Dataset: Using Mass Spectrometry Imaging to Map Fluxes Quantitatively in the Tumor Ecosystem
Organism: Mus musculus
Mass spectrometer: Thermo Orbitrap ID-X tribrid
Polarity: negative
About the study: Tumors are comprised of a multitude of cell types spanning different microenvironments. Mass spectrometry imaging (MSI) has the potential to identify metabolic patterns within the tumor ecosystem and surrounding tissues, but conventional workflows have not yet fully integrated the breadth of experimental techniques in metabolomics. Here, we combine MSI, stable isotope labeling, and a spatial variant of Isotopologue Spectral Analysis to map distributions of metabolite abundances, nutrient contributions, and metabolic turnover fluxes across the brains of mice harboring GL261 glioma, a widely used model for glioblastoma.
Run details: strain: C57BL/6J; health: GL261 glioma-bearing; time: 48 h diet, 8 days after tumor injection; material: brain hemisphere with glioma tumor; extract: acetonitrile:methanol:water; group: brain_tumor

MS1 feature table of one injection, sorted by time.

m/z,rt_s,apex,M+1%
570.372,60,5.6e3,-
871.583,60,4.9e3,-
566.346,60,4.2e3,-
91.021,61,3.2e4,-
165.056,61,2.7e4,-
143.070,61,1.8e4,-
135.045,61,1.7e4,-
484.762,61,1.0e4,-
571.375,61,9.6e3,-
568.365,61,9.5e3,-
452.279,61,9.0e3,-
436.283,61,8.4e3,-
468.239,61,7.9e3,94
130.087,61,7.8e3,-
567.362,61,6.6e3,-
455.288,61,5.9e3,-
573.382,61,4.0e3,-
121.028,63,3.9e4,-
147.066,63,3.5e4,-
161.082,63,2.7e4,-
83.025,63,2.6e4,-
115.040,63,2.6e4,-
93.001,63,2.6e4,-
85.030,63,2.2e4,-
159.066,63,1.9e4,-
114.936,63,1.8e4,-
123.902,63,1.8e4,-
171.066,63,1.7e4,-
87.045,63,1.7e4,-
203.093,63,1.6e4,-
189.077,63,1.4e4,-
145.051,63,1.2e4,-
227.093,63,8.9e3,-
187.061,63,7.8e3,-
201.077,63,7.7e3,-
173.045,63,7.3e3,-
143.035,63,7.2e3,-
117.055,63,6.9e3,-
186.085,63,6.2e3,-
125.899,63,6.1e3,-
